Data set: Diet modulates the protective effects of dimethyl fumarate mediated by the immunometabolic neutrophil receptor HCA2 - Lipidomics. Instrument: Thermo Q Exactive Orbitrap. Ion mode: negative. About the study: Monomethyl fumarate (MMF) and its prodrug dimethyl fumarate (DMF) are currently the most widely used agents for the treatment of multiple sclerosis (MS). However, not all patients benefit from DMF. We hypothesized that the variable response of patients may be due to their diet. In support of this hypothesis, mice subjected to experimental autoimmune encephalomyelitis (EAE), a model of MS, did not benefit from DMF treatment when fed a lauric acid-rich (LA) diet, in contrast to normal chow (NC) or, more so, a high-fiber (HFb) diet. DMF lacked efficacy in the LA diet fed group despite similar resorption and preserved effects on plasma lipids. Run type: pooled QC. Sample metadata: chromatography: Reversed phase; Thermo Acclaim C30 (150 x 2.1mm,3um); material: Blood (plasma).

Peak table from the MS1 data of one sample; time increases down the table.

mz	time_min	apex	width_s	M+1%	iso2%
884.6443	14.22	5.6e5	21	70	26
938.5564	14.22	2.7e5	11	59	18
914.6164	14.22	2.3e5	20	51	16
1074.5312	14.22	1.6e5	11	54	28
786.6062	14.22	1.2e5	20	45	-
952.6327	14.22	1.0e5	17	-	-
1118.5792	14.22	1.0e5	19	63	-
869.6839	14.22	8.6e4	19	59	26
1186.5672	14.22	8.2e4	20	65	21
1193.7966	14.22	7.2e4	13	78	-
1156.5957	14.22	4.0e4	17	-	-
1147.7881	14.22	3.7e4	10	87	-
908.6463	14.26	1.7e5	18	52	-
1028.6252	14.26	6.7e4	17	49	-
1254.5540	14.26	6.6e4	20	-	-
1088.6078	14.26	5.1e4	18	-	-
1246.5304	14.26	3.6e4	13	64	-
976.6362	14.26	3.5e4	15	62	-
840.6621	14.29	5.5e5	13	52	17
892.6491	14.29	4.5e5	19	59	-
910.6597	14.29	3.3e5	19	-	-
794.6563	14.29	2.8e5	13	52	13
906.5895	14.29	1.7e5	13	53	16
830.6339	14.29	1.5e5	9	42	-
974.5776	14.29	1.0e5	13	66	19
1042.5658	14.29	8.5e4	13	57	23
960.6372	14.29	8.4e4	19	58	-
978.6486	14.29	7.2e4	15	-	-
1110.5530	14.29	6.7e4	13	55	24
1178.5416	14.29	5.1e4	13	58	28
1046.6374	14.29	4.6e4	16	-	-
1096.6131	14.29	4.0e4	19	71	-
1390.5313	14.29	3.6e4	17	64	-
1164.6009	14.29	3.4e4	18	62	-
940.6764	14.32	2.2e5	13	56	19
864.6609	14.32	9.6e4	16	53	-
1179.8167	14.32	8.8e4	11	60	-
1008.6646	14.32	7.1e4	9	64	-
1293.8090	14.32	4.1e4	9	-	-
857.6498	14.32	4.0e4	7	-	-
854.6767	14.32	3.7e4	13	-	-
1225.8215	14.35	1.2e5	11	74	29
889.6794	14.35	1.1e5	13	51	-
716.5282	14.35	5.3e4	13	52	-
605.8915	14.38	4.4e4	54	-	-
841.6179	14.38	3.6e4	13	-	-
588.9007	14.41	4.1e5	45	10	-
848.5840	14.41	3.5e5	12	48	11
520.9126	14.41	3.1e5	51	-	-
866.6329	14.41	3.1e5	19	58	-
656.8889	14.41	2.8e5	45	10	-
724.8768	14.41	2.0e5	43	14	-
916.5725	14.41	2.0e5	15	46	12
602.9165	14.41	1.7e5	45	11	-
984.5607	14.41	1.6e5	15	53	-
792.8646	14.41	1.2e5	29	15	-
670.9047	14.41	1.2e5	45	-	-
452.9248	14.41	1.2e5	49	-	-
1052.5480	14.41	1.1e5	12	54	-
534.9283	14.41	1.1e5	54	-	-
738.8924	14.41	1.1e5	29	-	-
646.8601	14.41	8.9e4	47	-	-
714.8478	14.41	8.7e4	29	-	-
1120.5347	14.41	8.5e4	13	60	-
742.5800	14.41	7.8e4	13	45	-
1188.5217	14.41	7.6e4	12	60	-
339.2011	14.41	7.3e4	97	-	-
510.8836	14.41	6.9e4	51	-	-
860.8525	14.41	6.8e4	29	-	-
311.1698	14.41	6.4e4	94	-	-
934.6214	14.41	6.0e4	19	50	-
384.9369	14.41	5.6e4	45	-	-
782.8354	14.41	5.6e4	29	-	-
1324.4935	14.41	4.7e4	10	53	-
582.8836	14.41	4.6e4	72	-	-
630.8893	14.41	3.6e4	72	-	-
497.1407	14.41	3.6e4	79	-	-
942.8567	14.41	3.6e4	26	-	-
665.3683	14.45	3.2e5	10	-	-
702.5482	14.45	1.0e5	13	44	-
578.8718	14.45	9.4e4	51	-	-
311.2030	14.45	7.7e4	17	-	-
316.9487	14.45	7.2e4	91	-	-
806.8802	14.45	6.9e4	26	-	-
378.1549	14.45	5.9e4	72	-	-
1256.5080	14.45	5.5e4	13	66	-
466.9403	14.45	4.0e4	82	-	-
850.8238	14.45	3.6e4	23	-	-
728.8636	14.45	3.5e4	39	-	-
565.4421	14.45	3.4e4	8	-	-
754.5794	14.48	3.1e5	14	45	-
792.6171	14.48	2.7e5	21	46	16
822.5673	14.48	7.2e4	12	42	-
680.6235	14.48	6.0e4	13	53	-
883.6351	14.48	3.9e4	17	-	-
828.5794	14.48	3.8e4	25	46	-
726.6298	14.48	3.8e4	13	-	-
890.5558	14.48	3.7e4	12	-	-
896.6414	14.48	3.5e4	12	87	-
766.5434	14.52	5.3e5	12	45	11
911.6533	14.52	5.2e5	18	53	15
984.7116	14.52	4.8e5	12	66	21
814.6458	14.52	4.2e5	14	46	-
979.6402	14.52	3.1e5	18	54	15
836.6436	14.52	2.5e5	12	54	44
768.6398	14.52	2.5e5	17	53	14
914.6604	14.52	2.1e5	12	48	-
1115.6154	14.52	1.8e5	18	58	21
1052.6996	14.52	1.6e5	12	67	28
1251.5888	14.52	1.2e5	18	63	20
1319.5769	14.52	9.3e4	18	54	30
1188.6747	14.52	9.1e4	12	-	-
656.5141	14.52	8.3e4	13	38	-
1120.6868	14.52	7.9e4	12	52	-
1256.6614	14.52	6.4e4	12	60	-
1387.5624	14.52	5.7e4	18	63	-
803.5675	14.52	5.5e4	13	-	-
982.6482	14.52	5.4e4	13	-	-
1006.6963	14.52	5.0e4	11	-	-
1324.6466	14.52	4.6e4	10	90	-
1105.5823	14.52	3.6e4	11	59	-
1392.6360	14.52	3.5e4	9	-	-
783.6408	14.56	2.7e5	21	51	16
1047.6276	14.56	2.3e5	18	54	17
796.5521	14.56	2.1e5	13	49	-
1183.6025	14.56	1.3e5	18	64	26
864.5388	14.56	1.1e5	13	47	19
1470.9090	14.56	1.0e5	13	88	37
932.5271	14.56	9.3e4	15	49	-
862.6012	14.56	8.2e4	13	50	-
1000.5151	14.56	8.2e4	11	49	-
1508.9249	14.56	7.6e4	15	87	-
1068.5032	14.56	6.5e4	13	52	-
1455.5527	14.56	5.1e4	18	65	-
1136.4903	14.56	4.3e4	11	-	-
1074.6813	14.56	4.3e4	12	62	-
1173.5741	14.56	3.9e4	11	53	-
1309.5460	14.56	3.7e4	16	-	-
1241.5602	14.56	3.5e4	13	-	-
898.6567	14.56	3.5e4	13	-	-
940.5711	14.60	3.8e5	14	49	15
814.6005	14.60	3.6e5	14	54	-
1008.5587	14.60	3.3e5	11	49	17
1076.5467	14.60	2.4e5	11	59	17
1144.5336	14.60	1.7e5	11	61	18
1016.7306	14.60	1.7e5	11	68	-
1212.5213	14.60	1.2e5	11	58	-
1280.5062	14.60	9.6e4	11	64	-
970.7242	14.60	8.8e4	11	60	-
882.5883	14.60	8.3e4	11	44	-
1348.4931	14.60	7.4e4	11	63	-
1084.7183	14.60	6.6e4	11	-	-
950.5755	14.60	4.6e4	11	-	-
862.5541	14.60	4.5e4	8	-	-
930.5421	14.60	4.2e4	9	-	-
1204.4831	14.60	3.7e4	13	-	-
537.9031	14.60	3.7e4	77	-	-
1090.5766	14.60	3.5e4	13	-	-
1226.5513	14.60	3.5e4	10	-	-
962.6504	14.64	8.2e4	11	-	-
655.5107	14.64	5.6e4	8	-	-
1158.5651	14.64	4.0e4	13	-	-
1066.5158	14.64	3.8e4	8	-	-
665.5395	14.64	3.8e4	8	-	-
894.6626	14.67	4.0e5	22	56	-
682.5294	14.67	8.6e4	8	-	-
886.6180	14.67	6.8e4	16	58	-
928.8409	14.67	5.6e4	29	-	-
758.6100	14.67	5.5e4	13	-	-
1030.6391	14.67	5.4e4	11	51	-
818.6308	14.70	4.8e5	26	53	-
914.5533	14.70	4.1e5	9	49	-
666.5127	14.70	3.5e5	151	45	-
982.5402	14.70	3.2e5	12	52	-
1333.5875	14.75	4.1e5	25	71	19
824.6634	14.75	3.6e5	13	38	-
1401.5740	14.75	2.8e5	10	-	-
2146.2552	14.75	2.5e5	21	-	-
1187.5852	14.75	2.0e5	25	-	-
1279.6157	14.75	1.9e5	23	-	-
936.6309	14.75	1.8e5	23	60	-
872.6398	14.75	1.7e5	13	75	-
1072.5996	14.75	1.6e5	23	-	-
1347.6051	14.75	1.6e5	27	-	-
1469.5627	14.75	1.4e5	25	66	-
1214.6018	14.75	1.2e5	29	-	-
1537.5498	14.75	1.1e5	28	-	-
1255.5682	14.75	1.1e5	28	-	-
734.5011	14.75	8.0e4	74	-	-
2618.9833	14.80	5.2e5	11	131	-
2550.9989	14.80	5.1e5	8	128	-
983.6210	14.80	4.6e5	21	56	43
2755.9550	14.80	4.5e5	11	-	-
1075.6544	14.80	4.3e5	21	41	-
2078.2767	14.80	3.1e5	17	156	94
2686.9715	14.80	3.1e5	11	191	-
942.6538	14.80	2.7e5	21	49	-
1143.6400	14.80	2.6e5	21	66	-
1010.6397	14.80	2.4e5	21	49	-
1078.6259	14.80	2.4e5	21	69	-
